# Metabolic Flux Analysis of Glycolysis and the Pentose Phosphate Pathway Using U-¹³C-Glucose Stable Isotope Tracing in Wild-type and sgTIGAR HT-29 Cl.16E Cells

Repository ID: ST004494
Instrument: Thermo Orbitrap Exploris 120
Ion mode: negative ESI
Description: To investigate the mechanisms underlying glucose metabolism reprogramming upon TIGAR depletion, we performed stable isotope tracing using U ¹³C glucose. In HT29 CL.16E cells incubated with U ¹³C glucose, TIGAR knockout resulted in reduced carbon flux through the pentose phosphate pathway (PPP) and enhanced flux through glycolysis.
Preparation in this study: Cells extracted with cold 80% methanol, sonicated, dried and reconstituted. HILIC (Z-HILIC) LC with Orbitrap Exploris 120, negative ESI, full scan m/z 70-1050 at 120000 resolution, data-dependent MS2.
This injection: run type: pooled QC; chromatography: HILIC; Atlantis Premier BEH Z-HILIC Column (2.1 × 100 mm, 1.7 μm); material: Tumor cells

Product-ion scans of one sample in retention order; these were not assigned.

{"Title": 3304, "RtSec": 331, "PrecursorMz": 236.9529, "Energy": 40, "peaks": [[203.087,78],[202.079,100],[201.071,39],[194.982,11],[116.929,90],[59.014,8]]}

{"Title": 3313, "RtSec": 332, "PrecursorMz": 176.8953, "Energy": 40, "peaks": [[176.896,100],[122.996,22],[77.441,21],[51.758,21]]}

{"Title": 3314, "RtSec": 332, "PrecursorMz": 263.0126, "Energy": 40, "peaks": [[253.058,3],[203.087,87],[202.079,100],[201.072,40],[141.017,9],[59.014,22],[56.928,3]]}

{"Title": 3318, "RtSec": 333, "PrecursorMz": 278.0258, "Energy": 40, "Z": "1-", "peaks": [[220.227,3],[203.087,91],[202.079,100],[201.071,43],[201.031,3],[196.024,26],[71.014,7],[64.923,4]]}

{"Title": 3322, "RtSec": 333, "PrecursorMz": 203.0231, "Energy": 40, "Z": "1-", "peaks": [[203.024,15],[201.072,31],[191.929,2],[159.035,3],[148.094,2],[118.052,3],[61.988,31],[60.017,3],[59.014,100]]}

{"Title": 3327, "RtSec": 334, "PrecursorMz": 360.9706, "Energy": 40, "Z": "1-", "peaks": [[360.971,39],[342.960,9],[306.149,3],[259.022,4],[241.011,4],[240.929,14],[221.002,4],[216.927,4],[203.087,98],[202.079,100],[201.071,44],[198.918,21],[141.017,3],[96.970,34],[78.959,83],[70.914,3],[69.985,3]]}

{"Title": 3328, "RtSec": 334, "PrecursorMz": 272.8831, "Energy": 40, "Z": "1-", "peaks": [[272.884,21],[203.087,89],[202.103,5],[202.079,100],[201.071,39],[162.139,3],[116.929,91],[78.959,4]]}

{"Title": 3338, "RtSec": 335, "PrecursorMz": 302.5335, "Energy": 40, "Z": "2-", "peaks": [[563.069,19],[494.048,8],[400.442,3],[392.449,3],[380.014,4],[362.005,4],[341.979,5],[329.877,3],[300.049,5],[282.039,30],[280.023,3],[272.956,7],[241.259,3],[240.891,3],[240.053,4],[212.039,3],[203.087,82],[202.079,98],[201.071,36],[176.936,10],[158.925,38],[150.981,3],[144.743,3],[139.002,6],[129.901,3],[111.020,89],[110.024,18],[96.970,24],[78.959,100]]}

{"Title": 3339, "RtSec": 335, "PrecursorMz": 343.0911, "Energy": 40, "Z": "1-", "peaks": [[343.091,46],[325.082,7],[214.049,29],[203.087,86],[202.103,4],[202.079,100],[201.072,40],[201.023,3],[171.007,37],[152.996,11],[140.012,7],[111.020,4],[98.011,3],[96.970,6],[95.082,3],[78.959,89],[65.071,3],[57.080,3]]}

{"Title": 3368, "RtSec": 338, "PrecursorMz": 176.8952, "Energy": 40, "peaks": [[176.896,50],[159.030,100],[141.020,44],[115.040,44],[78.959,65],[57.035,41],[52.918,35]]}

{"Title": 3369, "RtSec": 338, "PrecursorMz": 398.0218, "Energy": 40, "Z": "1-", "peaks": [[335.027,4],[327.139,3],[313.045,25],[203.087,84],[202.079,100],[201.071,31],[143.047,9],[138.981,11],[107.849,3],[96.970,58],[78.959,32],[61.989,4]]}

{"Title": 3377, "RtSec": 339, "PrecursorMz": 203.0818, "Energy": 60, "peaks": [[201.071,35],[159.034,5],[59.014,100]]}

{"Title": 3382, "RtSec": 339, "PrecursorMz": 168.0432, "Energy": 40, "peaks": [[168.044,6],[78.959,100]]}

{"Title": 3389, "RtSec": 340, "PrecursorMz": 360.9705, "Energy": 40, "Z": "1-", "peaks": [[360.971,41],[342.962,5],[300.950,6],[241.013,6],[240.930,14],[216.930,7],[203.087,92],[203.052,4],[202.079,100],[201.072,41],[198.918,22],[180.908,4],[167.809,4],[99.012,4],[96.970,43],[78.959,92]]}

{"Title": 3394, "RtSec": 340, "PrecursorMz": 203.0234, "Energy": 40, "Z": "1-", "peaks": [[203.024,15],[201.071,19],[166.172,3],[159.034,5],[112.915,2],[61.989,10],[61.018,3],[60.017,3],[59.014,100]]}

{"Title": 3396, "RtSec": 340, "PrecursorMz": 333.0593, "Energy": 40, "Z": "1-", "peaks": [[260.028,3],[242.016,39],[241.013,18],[203.087,30],[202.079,39],[201.072,15],[172.010,5],[171.007,9],[154.000,34],[152.996,68],[133.932,1],[96.970,22],[78.959,100]]}

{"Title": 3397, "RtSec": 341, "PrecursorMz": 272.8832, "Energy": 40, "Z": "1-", "peaks": [[272.884,22],[254.873,5],[236.861,4],[203.087,59],[202.079,67],[201.071,25],[166.804,3],[116.929,100],[96.970,27],[78.959,14]]}

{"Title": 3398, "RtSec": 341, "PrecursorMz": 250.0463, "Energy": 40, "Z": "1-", "peaks": [[234.779,3],[203.087,82],[202.079,100],[201.071,40],[188.987,10],[168.043,35],[78.959,79],[61.906,4]]}

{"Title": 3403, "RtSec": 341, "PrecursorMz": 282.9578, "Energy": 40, "peaks": [[203.087,85],[202.976,4],[202.079,100],[201.071,27],[200.954,4],[78.959,11]]}

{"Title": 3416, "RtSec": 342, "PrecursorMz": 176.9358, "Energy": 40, "peaks": [[176.936,24],[158.926,24],[78.959,100]]}

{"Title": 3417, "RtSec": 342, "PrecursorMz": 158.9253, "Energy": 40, "peaks": [[158.926,100],[78.959,96]]}

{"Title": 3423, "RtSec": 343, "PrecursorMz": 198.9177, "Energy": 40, "peaks": [[198.918,3],[78.959,100]]}

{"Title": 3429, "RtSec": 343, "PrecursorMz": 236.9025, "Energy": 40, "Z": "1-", "peaks": [[236.903,100],[218.892,23],[203.087,12],[202.103,1],[202.079,15],[201.071,6],[156.937,2],[78.959,79]]}

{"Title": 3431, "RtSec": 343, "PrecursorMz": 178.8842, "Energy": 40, "peaks": [[178.884,2],[160.930,5],[96.970,5],[80.963,12],[78.959,100]]}

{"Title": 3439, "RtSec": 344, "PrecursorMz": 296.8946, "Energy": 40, "peaks": [[278.868,41],[278.820,5],[260.863,3],[203.087,80],[202.079,100],[201.071,38],[198.918,5],[180.066,3],[176.936,71],[158.926,18],[140.977,6],[96.970,7],[78.959,79]]}

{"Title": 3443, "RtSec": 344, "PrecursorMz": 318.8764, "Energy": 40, "peaks": [[318.877,5],[300.866,39],[282.850,10],[203.087,67],[202.980,3],[202.079,89],[201.071,34],[198.919,5],[180.907,7],[96.970,30],[78.959,100]]}

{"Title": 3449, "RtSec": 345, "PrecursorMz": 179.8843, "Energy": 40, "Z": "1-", "peaks": [[179.884,6],[78.959,100],[59.384,1]]}

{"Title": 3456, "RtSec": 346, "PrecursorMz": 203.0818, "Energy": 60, "peaks": [[201.071,66],[158.926,48],[139.022,5],[139.008,10],[120.997,17],[80.965,84],[78.959,92],[59.014,100]]}

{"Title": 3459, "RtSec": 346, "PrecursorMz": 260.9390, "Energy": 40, "peaks": [[260.939,37],[209.046,4],[203.087,91],[202.977,4],[202.079,100],[201.072,35],[178.961,5],[123.849,4],[78.959,57],[65.038,3]]}

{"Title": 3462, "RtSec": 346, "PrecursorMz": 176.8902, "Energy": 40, "peaks": [[158.925,22],[78.959,100]]}

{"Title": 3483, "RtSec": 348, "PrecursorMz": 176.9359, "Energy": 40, "peaks": [[176.936,19],[158.925,20],[78.959,100]]}

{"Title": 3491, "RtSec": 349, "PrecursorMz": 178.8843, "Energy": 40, "peaks": [[178.885,1],[96.970,4],[87.009,1],[78.959,100]]}

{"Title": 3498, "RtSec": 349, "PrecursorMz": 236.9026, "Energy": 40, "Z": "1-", "peaks": [[236.903,34],[218.892,6],[203.087,93],[202.079,100],[201.071,43],[194.982,4],[138.988,4],[78.959,28]]}

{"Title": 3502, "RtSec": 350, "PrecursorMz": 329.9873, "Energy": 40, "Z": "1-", "peaks": [[311.968,3],[287.955,3],[269.943,4],[216.916,5],[205.237,3],[203.087,84],[202.079,100],[201.071,41],[198.921,32],[176.936,7],[78.959,85]]}

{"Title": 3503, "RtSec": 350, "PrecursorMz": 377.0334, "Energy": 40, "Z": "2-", "peaks": [[408.009,13],[346.056,10],[272.958,6],[245.748,3],[203.087,67],[202.079,100],[201.072,33],[158.926,13],[134.048,38],[105.793,2],[96.970,9],[89.360,3],[78.959,50],[71.370,3],[61.466,3],[52.913,3]]}

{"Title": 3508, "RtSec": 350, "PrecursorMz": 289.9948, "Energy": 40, "peaks": [[227.871,1],[203.087,27],[202.079,36],[201.072,13],[200.947,15],[192.019,5],[176.936,6],[159.093,1],[158.925,63],[102.970,15],[96.970,2],[78.959,100],[64.089,1]]}

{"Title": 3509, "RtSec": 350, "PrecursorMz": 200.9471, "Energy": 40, "peaks": [[159.015,2],[158.925,7],[157.036,5],[102.970,7],[78.959,7],[59.014,100]]}

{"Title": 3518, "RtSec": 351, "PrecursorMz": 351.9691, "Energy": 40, "peaks": [[333.959,4],[309.946,11],[262.918,3],[244.909,3],[238.911,15],[203.087,82],[202.103,4],[202.079,100],[201.071,41],[198.918,10],[130.062,12],[129.910,3],[112.052,4],[88.040,41],[78.959,86]]}

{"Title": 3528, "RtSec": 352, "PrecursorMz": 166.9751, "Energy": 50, "peaks": [[155.819,23],[148.974,100],[138.953,37],[80.966,24],[78.959,45],[68.996,46]]}

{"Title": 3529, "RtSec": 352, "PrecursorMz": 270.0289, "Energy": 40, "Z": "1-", "peaks": [[270.029,100],[226.013,4],[203.087,86],[202.079,86],[201.072,38],[182.013,26],[165.992,3],[164.986,6],[163.977,3],[138.023,5],[136.007,53],[105.019,79],[80.965,53],[79.958,7],[77.105,3]]}
